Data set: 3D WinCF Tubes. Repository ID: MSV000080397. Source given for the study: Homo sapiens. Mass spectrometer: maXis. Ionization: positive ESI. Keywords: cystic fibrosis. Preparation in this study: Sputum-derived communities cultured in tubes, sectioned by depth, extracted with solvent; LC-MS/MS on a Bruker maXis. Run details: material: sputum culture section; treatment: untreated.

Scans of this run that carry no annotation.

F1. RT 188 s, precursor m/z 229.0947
91.054	13
97.985	8
115.051	49
116.051	11
124.157	6
125.071	13
127.935	7
130.035	14
139.054	11
143.070	12
144.080	10
146.060	11
148.087	15
154.066	9
156.079	11
161.815	13
162.055	13
164.946	8
165.073	10
165.137	14
166.061	11
167.064	10
168.067	10
169.066	7
178.909	6
183.091	100
184.094	19
198.050	14

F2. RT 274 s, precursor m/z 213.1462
51.962	6
80.969	8
94.066	11
116.045	6
118.913	7
120.042	25
124.000	6
126.127	9
128.041	5
130.061	15
131.071	9
132.040	8
133.970	8
143.049	8
148.914	5
158.055	10
159.065	100
160.067	8
168.142	7
171.976	11
172.075	27
172.939	7
173.081	9
177.042	12
179.058	9
184.080	5
185.082	7
186.078	9

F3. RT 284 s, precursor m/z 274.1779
92.050	12
101.976	12
102.084	12
105.072	15
116.048	22
120.043	12
130.064	14
131.068	16
144.040	13
145.047	22
158.061	18
158.920	11
159.065	100
160.066	14
172.075	38
173.075	12
173.089	15
183.059	12
184.072	23
185.083	12
201.111	13
202.107	13
202.138	15
212.111	11
212.229	13
256.169	54
256.218	12
258.148	12

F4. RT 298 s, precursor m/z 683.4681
95.984	10
111.980	10
125.035	10
158.017	10
214.922	9
223.062	13
266.288	10
271.195	10
285.142	10
323.194	9
351.209	9
353.228	100
353.283	11
354.237	29
355.231	19
369.195	11
371.217	10
375.199	10
376.221	18
383.155	10
412.030	9
425.133	10
497.294	9
500.086	10
503.056	10
511.221	11
520.930	10
555.200	9

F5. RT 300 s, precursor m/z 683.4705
84.081	13
102.052	11
118.084	13
145.937	11
156.972	12
196.119	14
196.985	14
240.097	12
300.134	11
306.153	12
325.019	13
350.192	13
351.213	18
353.228	100
354.233	24
369.203	12
370.242	11
372.871	11
375.208	15
386.091	11
387.228	12
395.245	13
409.086	11
467.126	17
548.783	15
564.093	13
614.997	13
627.189	12

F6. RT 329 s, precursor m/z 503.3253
103.044	7
148.984	8
163.110	6
176.106	7
180.136	6
202.116	8
204.886	8
208.987	6
216.131	8
243.962	5
244.168	100
244.201	12
245.169	22
251.162	5
259.967	6
260.162	62
261.173	9
262.161	7
262.796	6
291.885	5
307.190	8
319.214	6
364.151	6
367.253	5
372.195	5
376.036	8
404.175	8
501.189	5

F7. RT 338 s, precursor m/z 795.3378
129.100	11
140.064	10
145.830	8
216.096	8
227.073	8
232.094	7
247.991	9
353.840	8
367.925	7
374.193	8
383.701	8
408.733	9
409.158	100
409.261	8
410.163	40
455.866	13
480.972	8
486.911	7
505.982	9
508.148	8
522.961	7
559.063	8
594.269	7
607.547	7
630.894	10
643.741	8
713.917	8
722.323	8

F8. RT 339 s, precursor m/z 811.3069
157.849	7
184.070	7
208.023	6
215.135	7
264.048	6
313.283	6
330.226	6
344.881	6
349.106	6
409.165	8
417.155	6
422.233	5
423.349	7
425.133	100
426.141	34
427.136	18
429.098	6
430.363	6
455.178	6
505.203	6
516.756	7
573.092	7
579.786	6
609.292	7
626.572	6
664.831	6
712.955	5
793.042	6

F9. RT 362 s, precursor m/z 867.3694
95.079	2
129.139	2
129.983	2
150.968	2
167.084	2
169.053	2
258.278	2
258.854	2
302.246	2
335.048	2
342.324	2
348.999	2
366.017	2
409.420	2
437.193	5
438.196	2
450.264	2
453.168	100
453.229	2
453.320	2
453.462	2
454.170	25
454.270	2
455.171	11
456.189	2
550.751	2
607.586	2
662.195	2

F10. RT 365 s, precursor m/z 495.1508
98.971	13
119.093	13
121.980	11
142.999	10
149.096	11
158.933	11
161.191	11
178.080	10
185.012	11
201.007	10
202.112	9
209.059	11
215.031	13
268.974	10
277.080	11
303.112	12
338.272	10
341.178	10
343.145	14
359.154	10
393.280	11
427.137	10
435.874	11
437.191	100
438.190	27
438.264	12
439.201	21
440.134	10

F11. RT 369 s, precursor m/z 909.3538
176.059	7
184.071	8
185.004	6
198.972	6
435.078	6
436.003	6
437.193	100
437.251	10
437.677	6
438.196	19
439.188	6
440.868	7
478.251	5
491.131	13
493.145	7
493.336	9
494.131	6
495.155	21
496.154	5
497.147	17
498.167	6
499.112	6
499.171	5
500.176	7
531.066	7
555.881	6
631.554	7
651.121	6

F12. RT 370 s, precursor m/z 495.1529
91.053	11
104.007	14
121.097	13
124.110	13
124.989	11
129.098	11
159.108	13
167.980	11
171.039	13
176.064	11
182.122	12
184.069	18
186.008	13
186.076	13
202.105	12
219.099	11
233.043	11
311.137	16
320.993	11
335.226	14
350.344	14
402.232	11
407.171	11
433.322	12
437.192	100
437.248	27
438.192	33
439.193	13

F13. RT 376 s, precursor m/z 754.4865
162.089	14
176.059	11
184.071	32
225.119	10
269.927	12
328.822	12
333.071	11
339.165	10
343.911	11
350.140	10
371.215	10
374.312	10
403.916	9
421.086	9
436.364	9
436.942	11
437.193	100
438.200	50
439.203	17
440.531	10
534.039	10
542.923	13
557.184	10
564.982	10
604.880	11
607.160	10
648.111	11
721.175	12

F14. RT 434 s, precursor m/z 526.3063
88.034	11
98.983	12
99.110	12
106.047	17
109.100	28
124.933	19
125.091	12
137.129	14
155.009	19
167.979	35
173.023	21
210.112	14
215.057	12
242.032	11
242.279	13
243.928	12
255.275	12
268.293	12
270.205	12
285.280	12
294.015	12
340.183	13
341.304	100
342.307	34
353.238	12
354.300	12
354.367	11
524.326	18

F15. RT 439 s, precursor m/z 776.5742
55.066	11
89.055	10
96.982	12
133.086	11
146.980	10
160.997	14
184.073	100
185.076	28
203.112	10
234.070	12
251.229	13
321.236	10
325.199	12
330.356	10
339.282	10
341.301	16
341.347	11
356.842	15
366.740	9
449.358	11
459.145	21
465.252	11
482.072	11
482.310	10
483.321	14
586.233	11
633.574	17
736.120	13

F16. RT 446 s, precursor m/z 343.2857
145.098	14
162.048	22
167.113	11
168.101	8
192.837	11
195.113	9
198.193	13
207.098	11
214.987	16
219.131	9
249.219	10
252.263	24
253.266	13
256.251	13
264.267	100
265.269	14
277.216	9
282.271	11
293.204	10
295.227	8
298.251	11
299.079	9
301.134	9
306.275	9
307.278	8
324.243	9
325.289	9
341.206	9

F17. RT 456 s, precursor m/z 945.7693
54.927	2
204.091	3
233.159	3
233.988	2
334.292	2
335.267	3
338.278	4
339.191	2
342.211	5
343.221	5
345.236	100
345.972	2
346.240	23
347.241	16
348.305	3
356.222	2
386.260	3
512.194	2
604.384	2
640.485	3
641.493	4
643.489	3
643.536	2
644.549	3
645.498	5
646.494	4
648.355	2
650.452	2

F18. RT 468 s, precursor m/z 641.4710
132.964	5
177.110	5
184.070	7
192.078	7
196.077	5
207.100	5
239.161	6
240.263	6
265.275	6
286.951	6
298.133	6
298.271	5
302.363	6
321.241	23
322.270	5
327.198	5
339.293	5
341.960	6
343.159	10
343.220	100
344.225	22
344.259	19
345.238	21
345.332	5
346.257	11
390.168	7
533.312	7
580.332	5

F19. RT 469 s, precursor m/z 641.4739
119.088	10
133.083	10
151.017	12
181.136	9
184.077	12
206.052	10
206.152	10
220.177	11
233.086	10
254.174	10
275.161	11
285.946	13
289.212	14
298.250	11
299.266	12
312.703	11
321.232	16
322.242	16
323.259	12
343.027	10
343.221	100
344.224	57
344.255	29
345.235	30
350.181	11
363.257	10
366.310	10
478.338	10

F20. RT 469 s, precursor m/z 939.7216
120.959	17
204.079	12
213.172	16
252.146	12
268.955	14
274.921	14
321.235	13
327.102	14
334.059	13
343.219	100
344.227	28
345.221	22
388.215	17
392.264	13
447.375	14
489.502	15
547.448	14
586.382	15
636.469	15
642.466	13
643.338	14
645.311	15
679.536	12
726.566	16
815.621	14
849.269	13
868.166	15
891.610	13

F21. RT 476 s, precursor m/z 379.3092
125.000	10
131.967	4
136.934	4
149.021	5
149.093	4
154.027	3
157.096	4
181.075	4
182.080	17
183.095	5
184.069	9
185.077	5
186.068	4
195.087	4
196.099	5
210.969	5
213.109	4
215.089	4
223.116	4
257.146	4
264.274	4
265.174	4
269.105	5
333.322	4
340.885	3
343.215	3
360.233	4
379.311	100

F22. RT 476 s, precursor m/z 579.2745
95.085	13
97.098	12
119.084	10
120.085	12
148.042	17
175.137	11
176.062	11
184.070	18
190.040	13
190.086	12
226.119	10
239.232	11
257.194	11
261.075	12
279.126	13
281.133	15
284.063	13
305.295	12
318.949	14
319.223	10
359.260	13
395.350	11
425.369	12
439.414	11
453.997	12
559.402	10
561.261	16
579.276	100

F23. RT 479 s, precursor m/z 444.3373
86.090	29
129.008	39
130.064	23
151.112	23
160.136	35
163.016	39
168.032	23
175.008	20
184.069	34
185.077	24
188.074	20
189.027	21
197.120	21
209.128	30
260.157	31
261.123	22
264.271	18
314.269	29
319.151	21
344.221	19
363.178	25
393.355	24
400.357	36
410.491	46
417.237	20
442.285	34
442.365	24
444.335	100

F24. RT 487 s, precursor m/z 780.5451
78.090	13
120.961	10
124.119	11
146.979	23
182.181	11
184.072	100
185.076	13
201.128	13
205.089	14
250.879	11
283.012	10
337.293	11
364.296	10
371.897	9
421.335	9
477.390	9
523.411	9
542.483	11
586.247	11
587.313	10
588.391	10
598.487	10
619.591	12
641.566	11
666.493	14
683.360	11
721.474	11
776.590	10

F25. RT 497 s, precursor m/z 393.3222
122.064	14
124.998	8
136.086	12
140.066	10
140.999	10
149.020	9
156.997	11
160.115	12
161.052	9
167.054	11
182.083	20
183.835	14
184.073	38
184.107	17
197.164	14
223.160	10
233.125	12
235.755	10
246.219	11
250.171	9
261.136	14
264.266	17
265.267	14
290.197	13
322.323	9
346.326	11
377.264	10
393.327	100

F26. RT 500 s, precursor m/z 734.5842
81.069	5
85.000	5
86.094	6
100.080	5
111.078	6
123.114	6
140.063	5
140.083	6
164.008	5
165.158	5
184.071	100
185.075	11
237.225	5
253.255	5
257.267	6
275.204	5
294.271	5
311.256	5
312.256	5
339.293	11
345.314	5
355.314	5
378.342	5
547.472	14
548.469	7
549.477	10
563.500	6
732.515	5

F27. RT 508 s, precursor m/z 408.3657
86.926	13
89.058	15
98.989	15
124.994	12
126.025	12
130.065	13
134.088	14
143.082	15
175.148	15
178.043	13
184.072	100
195.128	14
197.061	11
209.117	15
224.821	18
242.233	13
247.153	17
264.269	52
265.270	17
271.186	11
290.207	16
294.957	12
298.271	16
299.289	16
302.126	12
369.307	12
390.401	12
393.360	14

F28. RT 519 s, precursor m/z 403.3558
105.032	65
107.080	70
110.104	69
123.081	65
124.996	57
137.104	53
149.174	72
161.131	51
162.137	56
171.136	59
177.127	53
184.071	60
195.090	96
196.100	53
201.165	100
202.173	59
204.185	67
207.992	67
213.167	51
225.047	88
231.172	56
241.195	59
264.264	59
265.261	55
366.154	64
370.971	57
385.349	91
396.322	65

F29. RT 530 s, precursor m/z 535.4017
91.970	11
119.110	11
122.062	13
150.063	10
152.082	10
155.097	14
159.066	12
177.084	9
178.115	10
184.096	10
198.053	11
204.071	9
216.061	18
216.086	10
221.140	12
251.235	10
284.274	10
303.277	12
361.313	13
397.364	100
398.360	10
414.298	9
416.242	9
477.356	9
489.419	9
501.471	9
528.344	14
532.345	9

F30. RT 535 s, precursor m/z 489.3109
107.044	7
125.122	7
135.102	7
157.084	6
169.136	7
180.049	8
184.067	9
199.052	10
201.046	6
206.112	8
213.044	8
224.034	8
233.074	5
235.133	6
307.104	6
342.317	6
345.768	7
383.175	6
416.384	7
430.179	7
430.958	6
441.387	7
443.314	6
453.327	7
456.329	6
486.029	5
487.360	8
489.312	100

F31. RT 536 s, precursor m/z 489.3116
108.046	5
123.114	4
127.053	4
135.077	3
145.098	4
148.080	4
171.115	4
198.129	5
201.134	5
219.064	3
226.140	3
231.126	4
232.064	3
232.125	4
233.235	5
241.161	4
271.029	3
332.876	3
360.153	3
363.166	4
386.889	3
391.292	4
396.472	4
445.346	4
460.397	3
487.139	4
487.349	6
489.313	100

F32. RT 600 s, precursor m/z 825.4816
146.979	11
158.883	8
183.978	11
184.071	100
185.066	7
206.057	8
206.092	8
207.994	7
264.264	14
305.978	43
306.982	11
307.032	9
307.979	9
616.592	7
630.663	7
641.585	7
683.584	7
707.593	11
712.198	7
723.532	12
762.477	8
763.498	10
766.492	8
767.566	8
822.438	7
822.563	10
823.577	7
825.483	15

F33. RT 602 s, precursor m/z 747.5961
81.068	3
86.090	3
95.083	3
109.098	4
131.066	3
149.134	3
156.081	3
160.166	4
172.086	3
184.071	100
185.073	6
245.222	5
265.253	4
266.282	3
299.312	3
307.287	4
313.274	3
385.275	4
490.391	3
603.533	26
604.467	3
604.534	13
605.549	16
606.551	5
607.545	5
641.846	3
745.555	3
747.607	4

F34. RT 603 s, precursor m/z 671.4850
87.040	9
128.131	9
137.094	9
147.070	9
153.125	11
159.113	9
177.105	11
227.121	9
255.233	9
285.213	10
292.194	10
293.209	9
309.281	9
311.254	19
311.317	11
325.272	9
334.210	9
335.212	10
335.237	9
339.284	11
433.367	9
494.312	9
526.339	11
575.505	10
636.433	9
667.510	9
669.467	14
671.480	100

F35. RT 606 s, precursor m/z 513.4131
81.064	13
123.116	10
148.090	16
174.145	14
219.088	18
234.220	10
283.263	18
294.132	19
302.154	11
305.178	12
305.251	12
312.324	17
327.199	8
339.082	12
385.300	9
403.210	10
407.364	10
410.387	11
457.099	9
469.365	27
470.343	10
470.399	10
471.305	9
477.466	9
485.356	10
495.202	14
511.468	10
513.410	100

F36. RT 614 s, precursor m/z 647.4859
124.998	11
125.089	8
133.104	9
151.113	9
184.074	9
201.055	9
230.119	8
244.174	8
247.244	8
260.245	8
262.214	9
262.252	9
264.268	25
275.198	9
276.199	11
279.240	8
309.254	8
365.204	11
378.332	9
386.417	9
396.101	9
508.495	10
615.458	11
633.305	10
644.466	12
645.471	25
645.605	12
647.485	100

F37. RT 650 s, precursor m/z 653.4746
95.083	13
101.068	11
116.078	13
119.072	13
184.074	14
185.074	13
200.138	14
225.110	11
238.250	17
241.183	11
264.259	13
264.281	11
271.197	10
272.252	12
283.265	11
299.313	10
374.240	14
398.348	11
521.400	12
544.412	13
554.636	10
589.478	10
599.535	10
609.457	11
650.508	13
651.411	12
651.520	25
653.477	100

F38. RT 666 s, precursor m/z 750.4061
107.081	16
113.051	15
137.129	16
141.087	15
155.181	16
163.143	14
175.123	14
179.116	14
184.072	26
186.078	14
203.120	14
231.123	15
266.250	14
311.323	14
369.337	14
565.530	15
594.380	15
605.545	19
606.546	16
631.505	14
709.381	100
709.457	23
709.521	15
710.373	67
711.376	69
712.372	46
746.597	15
747.473	23

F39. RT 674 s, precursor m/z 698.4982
82.034	10
83.047	11
117.085	11
119.083	100
120.086	13
137.106	8
158.075	10
184.070	8
200.121	9
201.123	9
242.017	10
288.943	8
333.199	10
338.280	8
340.305	16
397.324	8
413.330	10
419.237	9
528.382	8
576.414	8
609.510	11
622.426	8
629.469	10
630.471	14
631.480	18
681.463	26
694.631	12
696.637	14

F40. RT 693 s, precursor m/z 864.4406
87.041	25
119.083	23
120.091	18
133.058	20
135.084	20
145.079	21
208.000	19
215.110	19
231.127	19
285.244	19
317.198	18
419.233	21
429.255	51
430.251	19
431.256	29
535.253	20
562.463	23
564.175	32
617.536	18
668.596	20
678.620	19
725.543	29
780.655	19
794.518	27
796.592	22
806.553	21
827.457	18
864.439	100

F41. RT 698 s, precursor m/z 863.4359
86.089	10
91.048	13
119.082	35
120.086	18
133.063	10
147.064	13
164.010	10
169.097	10
174.100	10
180.997	12
206.052	12
217.050	10
253.126	11
286.164	10
333.050	12
362.178	13
371.230	10
428.253	32
429.243	15
469.269	10
568.631	10
574.312	17
631.504	11
641.507	10
725.542	19
804.583	11
824.548	10
863.441	100

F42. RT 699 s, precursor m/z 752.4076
94.110	12
127.073	13
163.148	12
164.005	25
173.128	12
213.111	10
252.923	13
382.261	10
437.041	10
459.259	11
479.325	10
481.351	16
504.288	10
557.503	13
563.376	11
577.523	21
598.181	10
609.519	10
631.494	10
632.533	11
709.378	100
709.466	16
710.383	43
711.374	58
712.373	21
714.427	10
748.534	10
749.576	11

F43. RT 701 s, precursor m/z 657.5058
121.097	15
124.088	12
151.193	13
163.143	17
169.118	13
176.065	17
200.109	15
217.191	13
263.987	14
299.141	15
308.328	13
319.231	25
327.026	14
353.272	13
373.225	16
489.278	13
511.340	12
545.511	12
588.527	15
592.284	13
601.514	24
602.439	12
603.522	12
654.087	14
654.677	15
655.496	36
655.557	15
657.509	100

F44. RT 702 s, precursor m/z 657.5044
113.960	10
120.063	8
159.139	7
169.122	10
177.061	8
245.231	7
247.112	6
257.207	7
263.238	10
296.931	9
307.153	7
309.299	9
313.266	8
339.288	9
343.013	8
345.307	7
352.813	8
353.194	7
429.153	8
473.322	8
521.450	10
533.484	11
597.016	7
599.194	8
655.023	9
655.492	11
655.530	9
657.503	100

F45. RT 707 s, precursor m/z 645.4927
90.978	18
176.062	14
199.090	11
218.917	10
221.108	11
226.951	10
241.983	14
252.277	11
265.268	11
268.294	10
280.265	11
345.182	11
385.246	12
397.012	11
398.284	13
469.326	10
480.372	15
507.447	10
530.381	10
556.365	10
577.488	15
578.506	15
600.485	11
601.557	12
608.421	100
642.357	10
643.436	19
643.488	13

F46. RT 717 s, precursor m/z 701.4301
104.103	7
124.997	5
135.118	6
146.975	6
169.121	6
173.128	5
184.071	62
185.076	6
217.938	5
241.213	6
248.241	5
281.059	5
293.208	6
335.212	10
362.262	5
385.342	5
456.196	5
503.276	5
542.525	5
568.322	6
605.575	6
631.488	6
645.365	100
645.471	5
646.370	26
647.373	15
647.379	11
648.365	8

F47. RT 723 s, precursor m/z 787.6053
110.075	9
121.957	13
165.160	12
166.082	10
171.133	10
184.070	100
185.007	11
185.075	18
195.010	10
210.110	10
211.092	15
236.119	11
244.846	10
457.358	10
477.358	9
500.303	9
505.364	11
510.344	19
532.361	10
569.434	14
631.451	9
649.524	10
715.599	13
726.560	16
741.606	14
784.551	18
785.589	15
787.606	30

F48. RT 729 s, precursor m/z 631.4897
131.032	15
179.151	18
224.201	16
235.206	18
238.222	14
268.297	14
280.267	17
288.936	15
289.034	15
313.275	22
321.243	30
323.245	17
327.253	14
335.256	17
356.283	15
375.264	14
438.248	13
446.069	16
448.390	22
459.273	15
465.411	14
480.428	15
586.523	14
588.517	16
593.523	20
629.565	26
629.643	16
631.493	100

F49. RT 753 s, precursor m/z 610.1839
147.062	14
149.046	22
150.046	13
176.065	13
221.083	57
222.082	16
239.095	21
252.267	13
266.999	60
281.053	41
283.053	16
285.003	31
285.173	13
287.006	12
299.063	26
299.316	17
301.057	29
344.978	12
355.068	100
356.069	60
357.068	26
358.066	14
417.038	19
418.990	14
433.417	13
580.098	13
589.535	14
607.565	15

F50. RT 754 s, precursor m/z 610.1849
70.883	19
111.015	18
121.017	18
147.064	65
149.043	31
149.069	20
207.035	35
209.037	18
221.081	34
239.096	46
241.081	22
281.050	49
282.048	34
282.275	22
282.311	23
283.265	17
285.009	92
286.003	24
299.060	28
301.059	18
355.070	100
356.073	49
357.064	27
373.076	39
415.025	36
418.993	47
490.060	22
491.046	20

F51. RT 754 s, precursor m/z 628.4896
82.068	9
89.056	9
115.084	8
133.102	6
139.132	8
155.135	7
190.021	6
227.119	6
239.236	9
245.142	8
266.273	7
313.273	8
314.263	7
339.287	9
353.288	8
355.158	8
356.242	8
367.900	8
388.354	6
425.300	8
477.379	7
504.321	8
560.503	100
560.617	8
561.503	37
562.513	19
563.525	7
575.509	11
